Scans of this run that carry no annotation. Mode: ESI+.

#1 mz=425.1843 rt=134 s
strong (>30%): 160.0438 59.0601
medium (5-30%): 367.1426 367.1130 335.1029 335.0926 293.2442 234.0676 220.0413 217.0581 208.0869 90.0494 89.0627

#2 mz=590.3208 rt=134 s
strong (>30%): 590.3130 531.2537 531.2310 104.1029

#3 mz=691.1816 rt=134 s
strong (>30%): 550.4822 357.0831 357.0725 198.0473 184.0724
medium (5-30%): 550.5251 357.1123 198.0592

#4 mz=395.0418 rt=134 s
strong (>30%): 219.9765 133.0810 105.0325 89.0560

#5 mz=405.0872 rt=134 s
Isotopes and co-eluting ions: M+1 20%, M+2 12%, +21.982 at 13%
strong (>30%): 327.0792

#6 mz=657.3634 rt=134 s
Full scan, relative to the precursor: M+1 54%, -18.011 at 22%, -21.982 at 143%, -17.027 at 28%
strong (>30%): 657.4074 657.3497
medium (5-30%): 657.5695 657.4686

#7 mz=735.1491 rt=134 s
strong (>30%): 560.0847 379.0770 184.0704
medium (5-30%): 186.0796 185.0765 185.0708 184.0876

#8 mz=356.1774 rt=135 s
strong (>30%): 327.1656 327.1479 327.1199 313.1365 313.1067 312.1079 284.0859 262.0422 262.0172 261.0128 246.0963 57.0664

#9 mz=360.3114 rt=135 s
strong (>30%): 296.2379 202.1859 202.1699

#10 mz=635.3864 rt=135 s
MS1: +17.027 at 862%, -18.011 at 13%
strong (>30%): 544.3797 184.0704 177.0970 133.0940 133.0794 89.0666 89.0560 87.0478

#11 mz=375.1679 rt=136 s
strong (>30%): 116.0068

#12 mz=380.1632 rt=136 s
strong (>30%): 320.2230 205.0169 204.9988 204.0041 176.0680 160.0383 133.0793 89.0573 46.0669

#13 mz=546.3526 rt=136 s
strong (>30%): 546.3450 528.3290 487.2731 184.0722 104.1113
medium (5-30%): 528.3484 487.2328 341.2942 204.0001 86.0933

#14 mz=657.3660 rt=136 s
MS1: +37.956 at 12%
strong (>30%): 657.3564
medium (5-30%): 468.3860

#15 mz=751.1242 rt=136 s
strong (>30%): 395.0610 395.0359 393.8358 387.2986 387.2599 386.2760 362.2875 362.2688 361.2638

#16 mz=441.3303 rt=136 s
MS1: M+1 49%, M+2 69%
strong (>30%): 441.3293 272.2925 184.1675 102.0938

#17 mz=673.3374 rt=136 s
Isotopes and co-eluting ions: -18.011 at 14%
strong (>30%): 673.3301 460.2951 184.0817

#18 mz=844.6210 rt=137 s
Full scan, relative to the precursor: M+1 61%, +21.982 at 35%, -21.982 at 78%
strong (>30%): 785.5009 785.4537 785.3828 741.5356 661.4412 184.0798

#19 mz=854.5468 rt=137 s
strong (>30%): 795.5085 795.4689
medium (5-30%): 844.5151 795.5363 795.4254 671.5009 184.0665

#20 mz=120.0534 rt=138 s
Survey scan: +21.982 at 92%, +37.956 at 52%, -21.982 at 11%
strong (>30%): 77.0404 65.0413 61.0375 60.0469 45.0378

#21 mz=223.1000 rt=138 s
strong (>30%): 207.0258 190.9957 166.0598 165.0744 165.0617 165.0419 164.0271 149.0244 149.0124 135.0480 112.0529 108.0435

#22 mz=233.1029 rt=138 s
strong (>30%): 162.0874 161.0799 150.0589 150.0520 94.0642 84.0571
medium (5-30%): 160.0685 133.0971 122.0591 105.0641 67.0523

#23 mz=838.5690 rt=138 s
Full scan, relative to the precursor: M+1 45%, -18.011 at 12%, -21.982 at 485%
strong (>30%): 816.6091 779.4750 184.0722
medium (5-30%): 816.6452 816.5488 780.5660 780.5032 779.5535 262.0579 186.0814

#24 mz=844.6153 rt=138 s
strong (>30%): 840.6360 840.6116 840.5709 840.5097 785.5128 785.4852 785.4655 785.4340 785.4182 785.4025 661.4340 184.0893 184.0684

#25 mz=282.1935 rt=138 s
strong (>30%): 150.0745
medium (5-30%): 258.2707 89.0600 85.0262
weak (<5%): 150.0969 137.0527 136.0592 133.0405 73.0252 71.0809 69.0671 69.0298 59.0461 45.0313

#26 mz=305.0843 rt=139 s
strong (>30%): 200.1609 159.0161 150.0676 89.0534

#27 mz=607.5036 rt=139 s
strong (>30%): 495.2780 309.2150 279.2560 109.0992 95.0851

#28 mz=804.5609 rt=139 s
strong (>30%): 790.5626 184.0723
medium (5-30%): 745.4560 621.4928
weak (<5%): 802.0702 802.0184 649.5083 621.4578 550.3040 86.0999

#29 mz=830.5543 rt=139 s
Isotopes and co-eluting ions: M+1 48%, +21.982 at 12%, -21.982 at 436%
strong (>30%): 814.6232 771.5200 771.4888 184.0723
medium (5-30%): 814.5790 814.5350 771.5396 771.4069 755.4763 647.5294 647.5043 86.0960

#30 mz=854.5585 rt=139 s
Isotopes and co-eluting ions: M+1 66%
strong (>30%): 851.8741 795.4775 795.4457 771.4966 671.4977
medium (5-30%): 830.6236 830.5386 830.4940 795.5409 780.5470 771.4302 671.5851 671.5159 86.0960

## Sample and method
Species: Homo sapiens
Acquired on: ABI Sciex 6600 TripleTOF
Study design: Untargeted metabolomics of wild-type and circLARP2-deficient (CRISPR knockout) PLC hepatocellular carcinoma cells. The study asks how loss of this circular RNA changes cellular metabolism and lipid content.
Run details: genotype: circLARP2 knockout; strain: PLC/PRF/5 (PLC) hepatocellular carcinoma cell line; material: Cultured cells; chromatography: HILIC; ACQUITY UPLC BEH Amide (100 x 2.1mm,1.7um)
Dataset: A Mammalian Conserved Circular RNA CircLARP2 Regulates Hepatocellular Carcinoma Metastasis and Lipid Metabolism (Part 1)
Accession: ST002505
